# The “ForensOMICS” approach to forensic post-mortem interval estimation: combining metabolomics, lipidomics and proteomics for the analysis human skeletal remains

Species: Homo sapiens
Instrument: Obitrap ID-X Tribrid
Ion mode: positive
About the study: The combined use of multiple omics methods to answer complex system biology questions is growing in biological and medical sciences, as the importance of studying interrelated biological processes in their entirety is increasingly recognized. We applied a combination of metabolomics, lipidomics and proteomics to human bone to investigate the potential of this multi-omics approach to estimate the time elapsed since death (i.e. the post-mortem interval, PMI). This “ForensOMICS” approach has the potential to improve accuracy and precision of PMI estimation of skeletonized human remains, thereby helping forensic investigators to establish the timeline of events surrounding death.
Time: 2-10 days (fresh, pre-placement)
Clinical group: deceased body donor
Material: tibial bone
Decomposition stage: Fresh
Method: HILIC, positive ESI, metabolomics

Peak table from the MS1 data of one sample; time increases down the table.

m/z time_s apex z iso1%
252.0946 297 1.7e5 - -
184.0631 298 1.1e5 - -
352.1584 298 5.3e4 - -
508.6585 299 1.3e5 - -
139.0860 299 1.3e5 - -
467.2999 299 9.4e4 - -
131.0810 299 8.1e4 - -
533.8402 299 6.1e4 - -
257.1122 302 7.9e4 - -
557.9128 302 3.7e5 - -
836.0848 302 2.4e5 - -
326.3770 302 2.4e5 - -
731.9577 302 2.2e5 - -
709.4430 302 2.2e5 1 34
799.5545 302 2.0e5 - -
821.5679 302 1.9e5 - -
643.9057 302 1.9e5 2 45
624.4535 302 1.9e5 - -
553.7230 302 1.6e5 - -
270.1438 302 1.6e5 - -
640.5339 302 1.6e5 - -
143.1173 302 1.5e5 - -
880.6116 302 1.5e5 - -
577.8663 302 1.5e5 - -
721.5044 302 1.4e5 - -
820.0098 302 1.3e5 - -
568.3986 302 1.2e5 - -
570.4557 302 1.1e5 - -
297.1545 302 1.0e5 - -
607.7615 302 1.0e5 - -
793.0621 302 1.0e5 - -
651.1191 302 9.8e4 - -
666.4203 302 9.7e4 - -
355.2079 302 9.4e4 - -
636.4440 302 9.3e4 - -
305.1560 302 9.1e4 - -
887.6057 302 8.5e4 - -
494.3174 302 8.4e4 - -
371.2270 302 8.3e4 - -
319.1365 302 8.1e4 - -
141.1017 302 8.0e4 - -
328.1962 302 7.8e4 - -
609.3853 302 7.8e4 - -
865.5936 302 7.5e4 - -
640.4015 302 7.2e4 - -
267.1439 302 7.1e4 - -
713.0071 302 6.6e4 - -
611.7200 302 6.5e4 - -
745.5848 302 6.3e4 - -
627.0997 302 6.2e4 - -
543.3382 302 6.0e4 - -
685.5629 302 6.0e4 - -
467.8011 302 5.9e4 - -
760.4607 302 5.6e4 - -
342.2121 302 5.5e4 - -
356.1914 302 5.5e4 - -
267.1694 302 5.4e4 - -
422.3832 302 5.4e4 - -
482.2603 302 5.4e4 - -
328.2318 302 5.2e4 - -
115.0861 302 5.1e4 - -
202.1430 303 6.0e4 - -
307.1378 304 8.8e4 - -
682.4948 306 4.0e5 - -
814.0710 306 3.5e5 1 30
514.2254 306 3.1e5 1 24
478.1893 306 3.0e5 1 26
508.3238 306 2.9e5 - -
621.3903 306 2.7e5 - -
643.4038 306 2.4e5 - -
948.7158 306 2.3e5 - -
456.2078 306 2.2e5 1 16
327.2001 306 2.1e5 - -
800.0556 306 2.1e5 - -
797.4939 306 2.0e5 2 52
578.0762 306 1.9e5 - -
483.3751 306 1.8e5 - -
687.9314 306 1.6e5 - -
728.5859 306 1.6e5 - -
508.9926 306 1.5e5 - -
607.4274 306 1.5e5 - -
819.5072 306 1.5e5 - -
433.2826 306 1.5e5 - -
876.6582 306 1.5e5 - -
526.4292 306 1.5e5 1 27
638.9703 306 1.5e5 - -
552.4812 306 1.4e5 - -
467.2992 306 1.4e5 - -
511.3253 306 1.4e5 - -
923.6348 306 1.4e5 1 34
684.5596 306 1.3e5 - -
592.7518 306 1.3e5 - -
580.4274 306 1.3e5 - -
611.0509 306 1.3e5 - -
449.2109 306 1.2e5 - -
582.0349 306 1.2e5 - -
901.6217 306 1.1e5 2 106
528.4044 306 1.1e5 - -
861.6671 306 1.1e5 - -
422.2001 306 1.1e5 - -
844.0816 306 1.1e5 - -
508.4555 306 1.1e5 - -
565.3583 306 9.5e4 - -
921.6871 306 9.2e4 - -
496.4193 306 9.1e4 - -
324.1541 306 8.8e4 - -
668.9818 306 8.7e4 - -
512.4135 306 8.1e4 - -
833.6353 306 8.1e4 - -
655.4120 306 7.7e4 - -
327.3803 306 7.6e4 - -
332.3300 306 7.4e4 - -
892.5394 306 7.2e4 - -
385.3784 306 7.2e4 - -
602.9419 306 7.1e4 - -
885.5471 306 7.1e4 - -
822.5708 306 7.0e4 - -
468.3882 306 6.9e4 - -
102.1273 306 6.7e4 - -
572.9320 306 6.6e4 - -
292.1257 306 6.3e4 - -
377.3255 306 6.2e4 - -
464.4296 306 5.9e4 - -
274.2730 306 5.6e4 - -
383.1918 306 5.6e4 - -
187.1256 306 5.5e4 - -
909.6190 306 5.4e4 - -
888.1086 306 5.4e4 - -
627.4342 306 5.2e4 - -
126.0544 306 3.8e5 - -
173.4594 306 3.1e5 - -
563.0666 306 2.3e5 1 31
753.4686 306 1.5e5 2 112
427.2287 306 1.5e5 - -
567.0250 306 1.2e5 - -
475.2171 306 1.1e5 - -
453.7835 306 6.2e4 - -
864.0338 306 5.9e4 - -
443.3391 306 5.9e4 - -
137.4985 306 5.4e4 - -
160.0242 306 5.3e4 - -
175.0010 307 1.1e5 - -
273.0833 307 8.4e4 - -
317.0471 307 8.2e4 - -
400.2181 307 6.5e4 - -
258.9518 307 6.2e4 - -
612.4240 307 5.1e4 - -
341.1810 308 6.7e4 - -
181.0089 308 1.5e5 - -
250.1037 308 1.3e5 - -
137.0249 308 5.3e4 - -
137.0491 309 1.9e5 1 14
137.0526 309 9.6e4 - -
605.3023 309 6.3e4 - -
272.0857 310 1.2e5 - -
192.1124 310 6.5e4 - -
173.4620 311 1.4e5 - -
425.3099 311 5.1e4 - -
249.1061 311 3.4e5 - -
577.7423 311 2.8e5 - -
293.1210 311 1.9e5 - -
778.5453 311 1.9e5 - -
749.0357 311 1.8e5 - -
173.4589 311 1.7e5 - -
568.7334 311 1.7e5 - -
880.1124 311 1.7e5 - -
581.7009 311 1.6e5 - -
775.4823 311 1.6e5 - -
622.4400 311 1.6e5 - -
533.3397 311 1.6e5 - -
593.0866 311 1.6e5 - -
289.0458 311 1.6e5 - -
599.8795 311 1.5e5 - -
964.7112 311 1.3e5 1 54
235.9725 311 1.2e5 - -
858.5998 311 1.2e5 - -
616.9584 311 1.2e5 - -
479.3084 311 1.1e5 - -
660.9838 311 1.1e5 - -
394.3519 311 1.1e5 - -
842.0227 311 9.5e4 - -
611.3863 311 8.8e4 - -
445.2871 311 8.5e4 2 85
325.1494 311 8.4e4 - -
646.9683 311 8.2e4 - -
228.1214 311 8.0e4 - -
685.5627 311 7.2e4 - -
754.4736 311 6.9e4 - -
789.6106 311 6.7e4 - -
523.6682 311 6.6e4 - -
550.9191 311 6.3e4 - -
291.0440 311 6.3e4 - -
864.5363 311 5.2e4 - -
538.0096 312 1.4e5 - -
114.4119 312 7.0e4 - -
349.1823 312 6.6e4 - -
113.7215 312 5.8e4 - -
393.2092 312 9.4e4 - -
481.2609 312 5.1e4 - -
151.1435 313 1.1e5 - -
